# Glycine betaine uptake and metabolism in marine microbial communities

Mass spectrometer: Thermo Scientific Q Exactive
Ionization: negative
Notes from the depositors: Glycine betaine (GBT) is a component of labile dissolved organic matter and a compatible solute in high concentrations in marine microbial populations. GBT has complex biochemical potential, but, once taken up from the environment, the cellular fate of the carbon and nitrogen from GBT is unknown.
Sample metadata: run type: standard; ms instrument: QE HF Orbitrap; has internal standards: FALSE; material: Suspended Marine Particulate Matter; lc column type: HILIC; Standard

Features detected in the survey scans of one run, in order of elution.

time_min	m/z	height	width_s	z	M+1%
5.27	131.0353	6.5e5	14	-	-
5.27	94.0286	1.5e5	30	-	-
5.29	115.0389	1.2e5	7	-	-
5.30	134.0350	4.7e5	7	-	-
5.30	122.0349	3.5e5	11	-	-
5.30	174.0778	2.3e5	5	-	-
5.32	108.0192	1.8e5	5	-	-
5.32	123.9010	1.2e5	25	-	-
5.32	325.1846	1.2e5	15	-	-
5.33	120.0556	8.0e5	9	-	-
5.33	159.0668	4.9e5	8	-	-
5.33	225.0891	1.9e5	5	-	-
5.35	133.0510	7.6e5	10	-	-
5.35	136.0506	7.1e5	10	-	-
5.35	121.0508	6.8e5	10	-	-
5.35	105.0447	6.8e5	8	-	-
5.35	148.0507	6.4e5	7	-	-
5.35	150.0664	6.2e5	7	-	-
5.35	130.0401	6.2e5	11	-	-
5.35	68.0130	6.0e5	7	-	-
5.35	81.0446	5.6e5	9	-	-
5.35	118.0400	5.6e5	11	-	-
5.35	110.0348	4.5e5	10	-	-
5.35	175.0618	4.2e5	7	-	-
5.35	149.0460	4.1e5	6	-	-
5.35	107.0240	3.8e5	7	-	-
5.35	96.0556	2.7e5	14	-	-
5.35	108.0556	2.2e5	8	-	-
5.35	97.0396	2.0e5	18	-	-
5.35	188.0930	1.2e5	9	-	-
5.35	87.0188	7.3e4	8	-	-
5.36	114.9351	7.7e5	10	-	-
5.36	87.0076	1.2e5	27	-	-
5.38	227.8640	2.4e5	21	-	-
5.38	61.0269	2.2e5	9	-	-
5.38	214.0803	2.0e5	40	-	-
5.38	60.9763	1.4e5	10	-	-
5.39	80.0105	1.8e5	86	-	-
5.39	92.0494	1.5e5	76	-	-
5.39	61.0094	1.4e5	18	-	-
5.41	134.0462	7.5e5	25	-	-
5.41	86.0236	4.6e5	10	-	-
5.41	65.9972	3.0e5	10	-	-
5.41	96.9763	1.7e5	25	-	-
5.44	114.9351	6.0e5	7	-	-
5.44	107.0370	1.1e5	11	-	-
5.46	60.8695	6.9e5	7	-	-
5.46	188.9389	1.4e5	37	-	-
5.47	227.8653	1.9e5	21	-	-
5.47	61.0085	1.6e5	21	-	-
5.49	210.0591	2.8e5	34	-	-
5.49	61.0368	1.4e5	10	-	-
5.49	141.0005	1.2e5	48	-	-
5.49	100.0393	1.1e5	12	-	-
5.50	61.9982	2.0e5	19	-	-
5.50	154.0865	1.3e5	37	-	-
5.50	325.1846	1.2e5	7	-	-
5.52	72.0079	1.8e5	37	-	-
5.55	239.1128	9.0e4	26	-	-
5.56	161.0459	1.7e5	13	-	-
5.58	239.1400	1.4e5	73	-	-
5.58	115.0389	9.8e4	6	-	-
5.60	171.0669	7.8e5	9	-	-
5.60	186.0780	7.6e5	12	-	-
5.60	118.0400	6.5e5	14	-	-
5.60	198.0781	4.7e5	15	-	-
5.60	175.0619	3.9e5	5	-	-
5.60	146.0714	3.7e5	15	-	-
5.60	172.0622	3.5e5	17	-	-
5.60	189.0777	3.2e5	18	-	-
5.60	185.0825	2.9e5	14	-	-
5.60	144.0558	2.8e5	18	-	-
5.60	187.0619	2.5e5	8	-	-
5.60	183.0669	2.5e5	15	-	-
5.60	202.0730	2.4e5	14	-	-
5.60	216.0889	2.4e5	14	-	-
5.60	200.0936	2.4e5	10	-	-
5.60	210.0781	2.3e5	5	-	-
5.60	560.8760	2.1e5	60	-	-
5.60	160.0508	2.0e5	8	-	-
5.60	119.0604	1.7e5	11	-	-
5.60	108.0385	1.2e5	10	-	-
5.60	117.0189	1.1e5	5	-	-
5.64	68.0130	7.2e5	17	-	-
5.64	136.0506	6.5e5	6	-	-
5.64	82.0286	6.3e5	14	-	-
5.64	123.0553	5.8e5	20	-	-
5.64	99.0188	4.4e5	4	-	-
5.64	95.0240	4.2e5	5	-	-
5.64	177.0775	3.8e5	15	-	-
5.64	121.0396	2.5e5	14	-	-
5.64	161.0825	2.1e5	19	-	-
5.64	137.0347	1.6e5	20	-	-
5.64	164.0821	1.3e5	9	-	-
5.64	111.0189	1.1e5	8	-	-
5.64	152.0457	9.8e4	14	-	-
5.66	88.0028	1.4e5	68	-	-
5.67	159.0668	6.8e5	13	-	-
5.67	147.0667	5.9e5	14	-	-
5.67	148.0507	5.3e5	9	-	-
5.67	81.0446	4.9e5	9	-	-
5.67	150.0664	4.7e5	18	-	-
5.67	138.0663	4.4e5	17	-	-
5.67	173.0825	3.4e5	15	-	-
5.67	162.0777	3.0e5	14	-	-
5.67	108.0555	2.8e5	10	-	-
5.67	96.0555	2.7e5	17	-	-
5.69	190.0729	2.1e5	14	-	-
5.69	239.1061	1.5e5	23	-	-
5.72	60.8695	6.0e5	12	-	-
5.74	121.0509	9.2e5	12	-	-
5.74	92.0242	8.8e5	6	-	-
5.74	163.0617	8.6e5	8	-	-
5.74	133.0510	7.4e5	15	-	-
5.74	105.0447	7.3e5	14	-	-
5.74	131.0353	7.3e5	14	-	-
5.74	136.0507	6.2e5	5	-	-
5.74	110.0348	5.4e5	9	-	-
5.74	157.0512	5.1e5	8	-	-
5.74	134.0350	5.0e5	12	-	-
5.74	162.0664	4.6e5	8	-	-
5.74	111.0553	4.5e5	12	-	-
5.74	123.0665	4.3e5	9	-	-
5.74	124.0506	4.3e5	14	-	-
5.74	135.0666	3.3e5	13	-	-
5.74	188.9388	1.0e5	10	-	-
5.75	138.0187	1.7e5	27	-	-
5.75	210.0782	1.2e5	5	-	-
5.77	96.9589	1.6e5	7	-	-
5.77	80.9156	1.2e5	10	-	-
5.78	114.9351	6.7e5	16	-	-
5.78	172.0067	3.0e5	16	-	-
5.80	96.0079	1.1e5	7	-	-
5.81	115.0753	4.4e5	10	-	-
5.81	227.8607	1.9e5	13	-	-
5.83	114.9351	6.9e5	6	-	-
5.85	61.0018	4.0e5	20	-	-
5.85	122.9665	1.1e5	9	-	-
5.89	61.0269	2.9e5	7	-	-
5.89	79.9561	1.2e5	10	-	-
5.91	227.8639	1.7e5	15	-	-
5.91	157.0116	9.2e4	7	-	-
5.92	164.0710	1.4e5	19	-	-
5.94	60.8695	5.8e5	10	-	-
5.94	281.2487	1.3e5	36	-	-
5.94	239.1130	7.4e4	24	-	-
5.95	209.9686	1.6e5	24	-	-
5.97	213.0730	1.5e5	5	-	-
5.97	72.9919	1.0e5	17	-	-
5.99	111.0189	1.6e5	31	-	-
6.00	125.9938	2.0e5	36	-	-
6.02	144.9567	1.3e5	6	-	-
6.02	126.9946	1.0e5	8	-	-
6.02	125.9897	9.8e4	6	-	-
6.06	272.9724	1.3e5	25	-	-
6.08	336.3275	1.2e5	18	-	-
6.08	87.0076	1.2e5	31	-	-
6.08	100.0393	8.9e4	14	-	-
6.09	82.0398	8.2e5	4	-	-
6.09	91.0290	7.1e5	5	-	-
6.09	145.0510	5.0e5	6	-	-
6.09	68.0130	4.0e5	11	-	-
6.09	130.0401	3.0e5	5	-	-
6.09	131.0353	2.6e5	5	-	-
6.09	111.0553	2.3e5	16	-	-
6.09	96.0556	1.6e5	9	-	-
6.09	122.0348	1.3e5	8	-	-
6.09	101.0232	1.0e5	8	-	-
6.11	61.0100	1.6e5	10	-	-
6.12	146.9724	1.7e5	34	-	-
6.12	117.9276	1.6e5	32	-	-
6.12	238.1280	9.3e4	6	-	-
6.14	126.9861	3.0e5	32	-	-
6.15	60.8695	6.6e5	7	-	-
6.15	136.0394	1.8e5	28	-	-
6.17	325.1845	1.3e5	25	-	-
6.18	145.0510	7.8e5	6	-	-
6.18	92.0242	4.3e5	6	-	-
6.18	150.0663	3.5e5	6	-	-
6.18	124.0505	2.8e5	7	-	-
6.18	95.0239	2.5e5	19	-	-
6.18	107.0240	2.2e5	15	-	-
6.18	99.0188	2.2e5	17	-	-
6.18	138.0662	2.0e5	10	-	-
6.18	114.0185	1.9e5	59	-	-
6.18	100.0029	1.2e5	8	-	-
6.20	91.0290	9.2e5	5	-	-
6.20	134.0350	3.9e5	6	-	-
6.20	115.0390	1.3e5	28	-	-
6.20	144.9568	1.3e5	10	-	-
6.21	130.0400	8.3e5	5	-	-
6.21	121.0508	7.9e5	5	-	-
6.21	131.0352	7.1e5	6	-	-
6.21	105.0447	7.0e5	5	-	-
6.21	133.0509	6.9e5	8	-	-
6.21	171.0668	6.5e5	6	-	-
6.21	157.0511	6.2e5	5	-	-
6.21	118.0400	5.7e5	7	-	-
6.21	186.0779	5.2e5	9	-	-
6.21	159.0669	4.7e5	7	-	-
6.21	163.0617	4.4e5	8	-	-
6.21	148.0507	4.0e5	5	-	-
6.21	123.0553	3.8e5	6	-	-
6.21	146.0714	3.7e5	6	-	-
6.21	162.0664	3.2e5	5	-	-
6.21	198.0781	3.0e5	6	-	-
6.21	61.0271	2.5e5	19	-	-
6.21	189.0775	2.2e5	9	-	-
6.21	164.0345	1.9e5	36	-	-
6.21	72.0079	1.1e5	5	-	-
6.23	79.9561	1.8e5	23	-	-
6.24	214.0799	1.6e5	16	-	-
6.24	162.9592	8.2e4	15	-	-
6.26	209.9687	2.0e5	5	-	-
6.26	80.0105	1.5e5	32	-	-
6.29	154.0865	1.8e5	43	-	-
6.32	114.9351	6.7e5	11	-	-
6.32	87.0439	3.4e5	113	-	-
6.32	89.0232	1.3e5	16	-	-
6.32	100.0393	7.8e4	8	-	-
6.34	311.1690	1.5e5	46	-	-
6.35	122.9665	8.9e4	6	-	-
6.38	72.0079	1.1e5	9	-	-
6.40	61.0272	1.8e5	16	-	-
6.41	120.0556	7.2e5	4	-	-
6.41	60.8695	6.4e5	7	-	-
6.41	91.0290	6.0e5	8	-	-
6.41	105.0446	5.5e5	6	-	-
6.41	130.0400	5.1e5	7	-	-
6.41	171.0668	4.3e5	5	-	-
6.41	121.0509	4.1e5	8	-	-
6.41	118.0400	4.1e5	7	-	-
6.41	134.0350	3.2e5	12	-	-
6.41	186.0780	2.6e5	7	-	-
6.41	163.0616	2.5e5	14	-	-
6.41	95.9790	2.5e5	159	-	-
6.41	239.1064	1.0e5	9	-	-
6.43	336.3277	1.2e5	17	-	-
6.43	252.8841	1.1e5	7	-	-
6.43	96.0080	8.4e4	8	-	-
6.45	102.0549	1.5e5	148	-	-
6.46	254.8819	1.2e5	13	-	-
6.46	228.8974	1.1e5	8	-	-
6.46	226.8993	1.0e5	8	-	-
6.48	82.0398	7.3e5	8	-	-
6.48	65.0133	4.5e5	6	-	-
6.48	136.0506	3.1e5	8	-	-
6.48	220.7665	1.6e5	9	-	-
6.49	61.0174	7.3e5	8	-	-
6.49	112.9845	1.9e5	26	-	-
6.51	114.9351	6.5e5	50	-	-
6.51	116.9334	3.8e5	138	-	-
6.51	358.8739	1.4e5	24	-	-
6.52	60.8695	5.6e5	9	-	-
6.52	60.9743	1.5e5	12	-	-
6.54	87.0076	1.0e5	15	-	-
6.57	305.6795	8.2e5	67	-	-
6.57	120.0556	3.2e5	13	-	-
6.59	61.0015	7.8e5	6	-	-
6.59	60.9566	3.0e5	17	-	-
6.60	224.7626	2.3e5	66	-	-
6.60	130.0400	2.2e5	8	-	-
6.60	107.0433	2.0e5	18	-	-
6.62	101.0232	9.6e4	8	-	-
6.64	186.0781	1.3e5	6	-	-
6.64	87.0189	8.6e4	10	-	-
6.70	60.8695	5.8e5	8	-	-
6.70	303.8869	1.1e5	10	-	-
6.70	99.0188	9.5e4	6	-	-
6.71	160.8422	4.0e5	26	-	-
6.71	61.0037	3.8e5	7	-	-
6.71	223.8933	1.3e5	8	-	-
6.73	88.0028	1.5e5	16	-	-
6.73	61.0091	1.4e5	24	-	-
6.73	115.0390	1.1e5	24	-	-
6.74	299.6853	4.2e5	63	-	-
6.74	162.8402	2.3e5	31	-	-
6.76	128.0343	8.0e5	74	-	-
6.78	221.8955	2.5e5	27	-	-
6.79	158.8442	2.4e5	30	-	-
6.79	227.8617	1.9e5	13	-	-
6.82	68.0130	2.7e5	9	-	-
6.82	136.0506	2.5e5	5	-	-
6.82	110.0349	1.8e5	11	-	-
6.82	148.0508	1.6e5	8	-	-
6.82	63.9995	1.4e5	10	-	-
6.84	167.8508	2.1e5	27	-	-
6.84	111.0553	1.9e5	15	-	-
6.84	123.0554	1.8e5	12	-	-
6.84	105.0447	1.8e5	17	-	-
6.85	266.7344	1.5e5	19	-	-
6.85	80.0106	1.4e5	8	-	-
6.87	392.8197	2.7e5	33	-	-
6.87	368.6478	1.3e5	9	-	-
6.89	303.8870	1.5e5	8	-	-
6.90	311.1689	1.4e5	22	-	-
6.92	264.7368	2.8e5	25	-	-
6.93	218.8958	1.9e5	57	-	-
6.93	219.8974	1.5e5	8	-	-
6.93	154.0866	1.2e5	10	-	-
6.95	107.0433	2.5e5	5	-	-
6.95	121.0509	1.8e5	8	-	-
6.95	137.9396	1.3e5	60	-	-
6.95	260.7409	1.3e5	7	-	-
6.97	61.0269	3.0e5	29	-	-
6.98	179.8436	2.8e5	42	-	-
6.98	169.8489	2.6e5	63	-	-
6.98	262.7387	2.5e5	23	-	-
6.98	176.8490	1.3e5	9	-	-
7.00	184.8223	4.0e5	68	-	-
7.00	390.8217	1.9e5	43	-	-
7.00	223.8935	1.9e5	12	-	-
7.00	208.0612	1.4e5	21	-	-
7.00	366.6482	1.3e5	28	-	-
7.00	80.0105	1.3e5	16	-	-
7.01	227.8577	2.4e5	37	-	-
7.03	139.0156	1.5e5	12	-	-
7.03	364.6486	1.2e5	20	-	-
7.04	181.8416	2.8e5	45	-	-
7.07	68.0130	1.6e5	9	-	-
7.07	368.6482	1.1e5	8	-	-
7.09	89.0232	1.1e5	30	-	-
7.14	61.0046	6.5e5	6	-	-
7.14	60.9784	2.5e5	28	-	-
7.14	307.6777	2.2e5	38	-	-
7.14	60.9734	1.4e5	25	-	-
7.15	61.0027	4.9e5	8	-	-
7.15	300.6847	2.1e5	20	-	-
7.15	214.0803	2.0e5	24	-	-
7.15	358.8738	1.9e5	21	-	-
7.15	220.8938	1.1e5	11	-	-
7.17	222.7646	3.3e5	56	-	-
7.22	114.0185	1.6e5	18	-	-
7.22	92.0494	1.2e5	8	-	-
7.22	239.1400	1.1e5	13	-	-
7.22	136.0506	9.2e4	6	-	-
7.25	88.0028	1.2e5	24	-	-
7.26	220.7667	1.8e5	24	-	-
7.26	356.8757	1.4e5	16	-	-
7.26	281.2486	1.2e5	7	-	-
7.26	252.8841	1.1e5	22	-	-
7.29	182.8243	8.5e5	65	-	-
7.29	304.6805	7.4e5	40	-	-
7.29	114.9351	5.3e5	20	-	-
7.31	306.6783	6.3e5	44	-	-
7.31	180.8264	4.3e5	57	-	-
7.31	227.8612	1.7e5	21	-	-
7.31	311.1691	1.1e5	11	-	-
7.33	308.6763	2.6e5	36	-	-
7.33	227.2015	1.2e5	38	-	-
7.36	171.8469	1.2e5	6	-	-
7.37	132.0556	4.1e5	7	-	-
7.37	117.9275	9.5e4	8	-	-
7.39	109.0396	8.5e5	7	-	-
7.39	82.0398	4.9e5	5	-	-
7.39	92.0242	4.7e5	4	-	-
7.39	82.0285	3.7e5	8	-	-
7.39	123.0553	3.1e5	7	-	-
7.39	163.0615	3.0e5	3	-	-
7.39	186.0779	2.9e5	6	-	-
7.39	81.0445	2.7e5	13	-	-
7.39	150.0663	2.6e5	4	-	-
7.39	136.0506	2.6e5	7	-	-
7.39	138.0662	2.3e5	7	-	-
7.39	124.0505	1.9e5	7	-	-
7.39	110.0348	1.7e5	7	-	-
7.39	65.9971	1.7e5	7	-	-
7.39	95.0239	1.6e5	23	-	-
7.40	91.0290	8.1e5	5	-	-
7.40	145.0510	6.7e5	7	-	-
7.40	120.0556	5.6e5	7	-	-
7.40	121.0509	5.3e5	4	-	-
7.40	118.0399	5.3e5	5	-	-
7.40	131.0353	5.0e5	5	-	-
7.40	105.0446	4.9e5	6	-	-
7.40	171.0668	4.8e5	5	-	-
7.40	133.0509	4.1e5	6	-	-
7.40	130.0400	4.0e5	4	-	-
7.40	157.0511	3.5e5	4	-	-
7.40	134.0349	3.4e5	6	-	-
7.40	159.0668	3.3e5	5	-	-
7.40	148.0507	3.3e5	6	-	-
7.40	146.0714	2.8e5	5	-	-
7.40	147.0666	2.7e5	5	-	-
7.40	144.0557	2.2e5	5	-	-
7.40	198.0780	1.5e5	7	-	-
7.42	130.0863	1.2e5	22	-	-
7.43	254.8821	1.5e5	15	-	-
7.43	100.0392	1.2e5	8	-	-
7.45	60.8695	6.3e5	11	-	-
7.45	99.0188	1.8e5	7	-	-
7.45	111.0552	1.6e5	29	-	-
7.45	92.0494	1.5e5	28	-	-
7.45	154.0864	1.0e5	15	-	-
7.47	80.0105	1.4e5	31	-	-
7.48	302.6827	5.7e5	40	-	-
7.51	60.9567	3.4e5	45	-	-
7.51	227.8601	2.1e5	14	-	-
7.51	60.9738	1.7e5	13	-	-
7.51	61.0084	1.6e5	21	-	-
